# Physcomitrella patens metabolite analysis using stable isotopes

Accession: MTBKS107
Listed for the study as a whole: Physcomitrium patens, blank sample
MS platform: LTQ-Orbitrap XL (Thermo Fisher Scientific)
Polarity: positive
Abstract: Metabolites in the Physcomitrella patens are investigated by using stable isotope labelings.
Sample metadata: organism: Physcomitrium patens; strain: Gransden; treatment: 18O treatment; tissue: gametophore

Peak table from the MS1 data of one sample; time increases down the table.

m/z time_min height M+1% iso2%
315.107 15.95 1.3e5 12 -
279.086 15.95 4.2e4 - -
180.120 15.95 3.7e4 26 -
219.065 15.95 3.4e4 - -
180.118 15.95 3.3e4 - -
673.381 15.95 3.2e4 32 -
261.076 15.95 2.3e4 - -
180.169 15.95 2.2e4 40 -
180.170 15.95 1.9e4 - -
337.194 15.98 4.2e4 35 -
180.652 15.98 3.7e4 - -
180.637 15.98 3.3e4 - -
506.187 15.98 2.3e4 - -
272.212 16.00 8.1e4 21 -
216.150 16.00 4.4e4 - -
120.081 16.00 4.1e4 - -
684.235 16.00 3.5e4 27 -
180.425 16.00 2.3e4 - -
188.107 16.00 2.3e4 - -
375.283 16.00 2.1e4 45 -
578.062 16.00 1.9e4 - -
202.654 16.00 1.8e4 - -
359.269 16.03 1.3e5 21 -
359.292 16.03 1.1e5 24 -
456.154 16.03 7.8e4 12 -
300.198 16.03 3.2e4 - -
359.246 16.03 2.6e4 - -
667.208 16.03 1.7e4 - -
180.133 16.05 3.6e4 29 -
281.113 16.08 5.3e4 11 -
335.127 16.08 2.8e4 - -
135.102 16.11 6.8e4 - -
180.140 16.11 4.8e4 - -
152.128 16.11 2.4e4 - -
434.129 16.22 6.9e4 15 -
217.660 16.22 5.4e4 19 -
231.657 16.22 2.4e4 - -
353.144 16.25 7.2e4 12 -
256.850 16.25 6.0e4 34 -
326.145 16.25 4.7e4 - -
434.313 16.25 3.8e4 - -
384.772 16.25 3.3e4 33 -
355.148 16.25 2.8e4 15 28
408.114 16.25 2.5e4 - -
372.175 16.25 2.1e4 - -
335.134 16.25 2.1e4 - -
416.373 16.25 1.7e4 - -
370.171 16.29 5.5e4 13 -
436.342 16.29 4.8e4 28 -
167.013 16.29 2.2e4 - -
284.207 16.33 1.6e5 12 -
171.149 16.33 1.4e5 - -
347.097 16.33 1.2e5 14 20
382.134 16.33 8.9e4 - -
365.108 16.33 3.5e4 - -
273.648 16.33 1.9e4 - -
113.133 16.33 1.8e4 - -
247.165 16.33 1.8e4 - -
384.150 16.38 1.5e5 - -
521.245 16.38 1.3e5 22 -
493.214 16.38 9.3e4 17 -
367.124 16.38 4.8e4 - -
522.182 16.38 3.3e4 - -
498.169 16.38 3.2e4 - -
349.113 16.38 2.5e4 13 -
514.214 16.38 2.1e4 - -
474.173 16.42 6.5e4 21 -
392.119 16.42 2.5e4 - -
459.245 16.42 1.9e4 - -
512.180 16.46 7.6e4 24 35
415.117 16.46 3.4e4 - -
212.141 16.46 2.7e4 - -
396.177 16.51 4.8e4 - -
288.192 16.51 2.7e4 15 -
173.136 16.51 2.4e4 - -
113.964 16.51 1.7e4 - -
163.096 16.55 1.7e5 5 -
325.149 16.55 1.5e5 12 -
376.124 16.55 1.3e5 15 -
378.139 16.55 1.2e5 16 11
378.128 16.55 8.9e4 14 -
117.091 16.55 4.7e4 - -
210.551 16.55 2.6e4 - -
341.087 16.55 2.5e4 - -
361.113 16.55 2.2e4 - -
343.091 16.55 1.7e4 - -
171.149 16.60 1.5e5 8 -
468.171 16.60 1.4e5 24 -
158.961 16.60 1.1e5 - -
954.367 16.60 5.3e4 41 -
477.687 16.60 4.8e4 39 -
111.020 16.60 3.1e4 - -
353.144 16.60 2.6e4 - -
246.206 16.60 1.9e4 - -
298.097 16.64 8.8e4 11 -
243.686 16.64 7.3e4 32 -
163.133 16.64 6.0e4 - -
146.118 16.64 5.0e4 - -
335.127 16.64 4.8e4 - -
379.124 16.64 3.3e4 - -
331.102 16.68 1.8e4 - -
414.161 16.71 6.1e4 14 10
197.128 16.71 3.6e4 - -
627.261 16.71 2.9e4 - -
421.043 16.71 1.8e4 - -
389.105 16.71 1.8e4 - -
412.181 16.71 1.7e4 - -
448.194 16.75 4.6e4 20 31
445.127 16.75 3.7e4 15 -
223.660 16.75 2.3e4 - -
428.302 16.79 4.5e4 24 -
391.087 16.86 6.6e4 15 -
373.077 16.86 3.3e4 - -
355.066 16.86 3.3e4 - -
409.170 16.86 2.1e4 - -
247.165 16.88 5.2e4 - -
498.790 16.88 4.1e4 34 -
349.113 16.91 1.0e5 14 -
373.261 16.91 5.4e4 - -
187.658 16.91 5.0e4 21 -
739.412 16.91 4.2e4 36 -
314.213 16.91 2.7e4 - -
187.668 16.91 2.3e4 - -
293.191 16.91 2.2e4 57 -
374.316 16.91 1.8e4 - -
188.152 16.93 9.9e4 34 -
120.081 16.93 6.3e4 - -
341.207 16.93 6.1e4 - -
300.207 16.93 6.1e4 20 -
370.210 16.93 5.1e4 41 -
187.449 16.93 3.6e4 - -
578.372 16.93 3.5e4 - -
216.150 16.93 3.1e4 - -
506.187 16.93 3.0e4 - -
186.855 16.93 2.7e4 34 -
188.625 16.93 2.6e4 - -
188.653 16.93 2.5e4 - -
188.629 16.93 2.2e4 - -
188.617 16.93 2.2e4 - -
249.061 16.93 2.0e4 - -
127.039 16.93 2.0e4 - -
188.621 16.93 2.0e4 - -
187.637 16.93 1.9e4 - -
188.644 16.93 1.8e4 - -
578.285 16.93 1.8e4 - -
188.613 16.93 1.7e4 - -
187.160 16.96 1.7e5 20 -
681.407 16.96 1.0e5 37 10
286.228 16.96 8.8e4 19 -
291.107 16.96 6.8e4 - -
187.170 16.96 6.0e4 18 -
231.050 16.96 5.9e4 - -
187.134 16.96 5.5e4 19 -
187.177 16.96 5.5e4 17 -
187.126 16.96 5.4e4 23 -
187.133 16.96 4.3e4 25 -
314.216 16.96 3.3e4 - -
187.186 16.96 3.3e4 28 -
187.115 16.96 3.3e4 - -
187.202 16.96 2.9e4 - -
187.097 16.96 2.9e4 39 -
188.107 16.96 2.9e4 - -
418.080 16.96 2.8e4 - -
209.662 16.96 2.7e4 28 -
187.189 16.96 2.7e4 34 -
197.739 16.96 2.6e4 - -
188.637 16.96 2.2e4 - -
373.348 16.96 2.1e4 - -
188.633 16.96 2.0e4 - -
315.218 16.96 1.9e4 - -
373.370 16.96 1.9e4 - -
188.640 16.96 1.9e4 - -
578.256 16.96 1.8e4 - -
273.097 16.96 1.7e4 - -
187.375 16.96 1.7e4 - -
420.084 16.99 2.8e4 - -
574.170 16.99 1.8e4 - -
339.312 17.01 1.5e5 26 -
214.655 17.01 6.2e4 21 -
486.254 17.01 2.1e4 - -
317.171 17.04 2.5e4 - -
186.956 17.07 1.3e5 - -
302.207 17.07 7.7e4 - -
318.155 17.07 2.7e4 - -
359.281 17.10 1.6e5 22 -
343.102 17.10 1.4e5 12 -
345.107 17.10 9.9e4 - -
347.111 17.10 6.7e4 - -
333.202 17.10 5.7e4 - -
181.050 17.10 3.6e4 - -
183.054 17.10 3.0e4 - -
325.205 17.10 2.7e4 - -
185.058 17.10 1.9e4 - -
522.091 17.10 1.8e4 - -
485.198 17.13 4.8e4 - -
490.153 17.13 3.2e4 - -
309.181 17.13 2.0e4 - -
521.083 17.13 1.7e4 - -
220.118 17.13 1.7e4 - -
373.304 17.16 1.1e5 25 -
187.170 17.16 4.0e4 - -
174.091 17.16 4.0e4 - -
373.350 17.16 2.1e4 - -
286.228 17.19 1.0e5 14 -
294.101 17.19 4.8e4 - -
428.213 17.19 2.6e4 - -
187.644 17.19 2.0e4 - -
216.150 17.19 1.7e4 - -
373.308 17.22 1.1e5 26 -
373.312 17.22 8.9e4 31 -
314.214 17.22 6.1e4 - -
373.260 17.22 2.5e4 - -
373.356 17.22 1.9e4 - -
411.186 17.25 5.3e4 19 -
413.190 17.25 2.8e4 - -
321.184 17.27 5.4e4 - -
205.102 17.27 3.7e4 - -
205.093 17.27 3.4e4 - -
261.138 17.27 2.6e4 - -
205.104 17.27 1.7e4 - -
209.092 17.30 2.3e4 - -
206.094 17.30 1.7e4 - -
575.151 17.33 4.7e4 31 69
579.159 17.33 2.3e4 - -
404.119 17.33 1.9e4 - -
152.128 17.36 1.6e5 - -
163.039 17.36 1.5e5 10 -
398.291 17.36 1.3e5 22 -
180.159 17.36 1.1e5 - -
214.655 17.36 9.0e4 20 -
373.065 17.36 3.8e4 19 -
368.155 17.36 3.6e4 - -
215.657 17.36 2.8e4 30 -
187.651 17.36 2.5e4 - -
171.065 17.36 2.0e4 - -
353.050 17.36 1.7e4 - -
165.043 17.39 1.2e5 9 -
394.100 17.39 1.1e5 14 -
283.175 17.39 9.1e4 12 -
396.104 17.39 7.1e4 12 -
167.047 17.39 6.5e4 - -
371.061 17.39 5.8e4 15 -
648.272 17.39 4.4e4 27 -
375.069 17.39 4.0e4 14 -
328.233 17.39 2.8e4 - -
762.150 17.39 2.4e4 - -
377.074 17.39 2.3e4 13 -
398.166 17.39 2.3e4 - -
764.154 17.39 2.2e4 - -
766.158 17.39 1.9e4 31 60
117.091 17.42 1.1e5 4 -
422.311 17.42 3.5e4 22 17
406.134 17.42 2.6e4 - -
157.084 17.46 4.1e4 - -
222.652 17.46 3.1e4 30 -
536.198 17.46 3.1e4 - -
166.144 17.46 2.0e4 - -
195.088 17.50 1.0e5 - -
178.134 17.50 4.3e4 - -
458.129 17.50 2.6e4 16 29
171.149 17.54 1.4e5 - -
102.091 17.54 8.3e4 - -
110.020 17.54 7.1e4 - -
304.285 17.54 6.4e4 16 19
371.641 17.54 2.6e4 42 -
565.272 17.54 2.1e4 - -
201.147 17.54 1.7e4 - -
475.156 17.57 4.3e4 15 34
250.051 17.57 3.8e4 - -
396.150 17.57 2.9e4 14 -
316.212 17.62 9.6e4 16 -
419.118 17.66 9.6e4 20 -
195.088 17.66 9.2e4 - -
356.218 17.66 4.2e4 - -
436.145 17.70 1.7e5 17 10
648.272 17.70 9.1e4 29 -
383.097 17.70 2.2e4 - -
182.985 17.74 7.5e4 - -
436.342 17.74 4.8e4 - -
266.102 17.74 2.1e4 - -
404.155 17.79 2.6e4 - -
416.373 17.79 1.7e4 25 -
165.043 17.83 1.7e5 - -
390.140 17.83 1.5e5 17 -
261.181 17.83 1.2e5 11 -
305.089 17.83 1.1e5 - -
167.047 17.83 1.0e5 7 -
265.112 17.83 6.8e4 7 -
600.215 17.83 6.3e4 20 47
392.144 17.83 4.7e4 - -
318.107 17.83 3.3e4 - -
316.103 17.83 3.2e4 - -
320.111 17.83 2.5e4 - -
171.149 17.91 1.4e5 - -
466.169 17.91 7.0e4 15 -
110.020 17.91 6.0e4 - -
147.044 17.91 5.3e4 - -
294.101 17.91 3.9e4 - -
670.318 17.91 3.5e4 44 -
149.048 17.91 2.5e4 - -
392.218 17.91 2.3e4 25 24
294.861 17.91 2.0e4 - -
283.081 17.91 1.8e4 - -
186.956 17.95 1.4e5 - -
412.146 17.95 4.7e4 34 -
457.112 17.95 4.3e4 13 -
413.148 17.95 2.1e4 33 -
390.092 17.95 2.0e4 - -
398.166 17.95 1.9e4 - -
450.124 17.99 8.5e4 17 61
388.088 17.99 2.9e4 - -
433.098 17.99 2.8e4 - -
454.133 17.99 2.3e4 - -
435.102 17.99 2.2e4 - -
392.096 17.99 1.8e4 - -
158.003 18.03 1.6e5 - -
513.124 18.03 1.3e5 21 68
204.144 18.03 3.9e4 - -
517.132 18.03 3.6e4 - -
395.097 18.03 2.5e4 27 -
407.280 18.03 2.4e4 - -
495.113 18.03 2.0e4 - -
377.641 18.03 1.7e4 39 -
351.071 18.07 1.2e5 13 17
249.061 18.07 9.6e4 9 -
552.170 18.07 9.2e4 24 -
231.050 18.07 8.1e4 - -
369.082 18.07 7.9e4 18 19
367.160 18.07 4.1e4 - -
355.169 18.07 4.0e4 - -
253.165 18.07 3.7e4 - -
531.134 18.07 3.4e4 29 66
369.164 18.07 3.4e4 10 22
349.149 18.07 3.4e4 - -
384.187 18.07 3.3e4 - -
386.191 18.07 3.2e4 - -
300.199 18.07 3.0e4 32 -
351.154 18.07 2.8e4 - -
292.192 18.07 2.5e4 - -
482.038 18.07 2.2e4 - -
418.134 18.07 1.9e4 - -
127.039 18.07 1.8e4 - -
305.089 18.11 1.6e5 12 -
464.140 18.11 1.6e5 17 11
427.157 18.11 1.4e5 17 -
360.129 18.11 1.1e5 13 -
318.107 18.11 5.0e4 - -
620.184 18.11 4.4e4 - -
316.103 18.11 4.2e4 - -
270.191 18.11 3.8e4 - -
320.111 18.11 3.7e4 - -
164.042 18.11 3.6e4 - -
399.997 18.11 2.6e4 28 -
447.113 18.11 1.8e4 - -
371.044 18.11 1.7e4 - -
322.115 18.11 1.7e4 - -
356.218 18.15 6.5e4 15 -
618.180 18.15 4.0e4 - -
616.176 18.15 3.6e4 - -
251.096 18.15 2.4e4 - -
397.993 18.15 2.3e4 - -
402.002 18.15 1.8e4 - -
452.213 18.19 5.1e4 - -
294.101 18.19 2.1e4 - -
344.228 18.23 1.1e5 15 -
273.217 18.23 9.6e4 15 -
327.201 18.23 2.7e4 - -
294.861 18.28 6.1e4 57 -
441.788 18.28 2.5e4 52 -
245.186 18.28 2.5e4 - -
411.186 18.31 1.3e5 16 -
357.107 18.31 1.2e5 17 8
413.190 18.31 6.7e4 13 19
233.081 18.31 3.9e4 14 -
301.071 18.31 3.8e4 20 26
321.085 18.31 3.8e4 16 -
418.171 18.31 3.7e4 23 28
738.280 18.31 2.2e4 40 65
234.533 18.31 1.8e4 27 -
420.150 18.31 1.7e4 - -
784.413 18.34 1.5e5 44 37
319.081 18.34 1.2e5 18 -
206.653 18.34 1.1e5 32 -
392.710 18.34 1.1e5 46 -
206.661 18.34 1.1e5 23 -
206.662 18.34 1.0e5 25 -
762.245 18.34 8.4e4 30 69
467.051 18.34 6.1e4 7 27
226.547 18.34 3.8e4 - -
468.059 18.34 3.6e4 - -
412.296 18.34 3.1e4 20 -
395.095 18.34 2.7e4 - -
412.320 18.34 2.7e4 - -
191.070 18.34 2.3e4 - -
397.071 18.34 2.3e4 - -
215.070 18.34 2.2e4 - -
206.645 18.34 1.9e4 - -
766.254 18.34 1.7e4 - -
208.655 18.37 9.3e4 28 -
207.658 18.37 2.9e4 - -
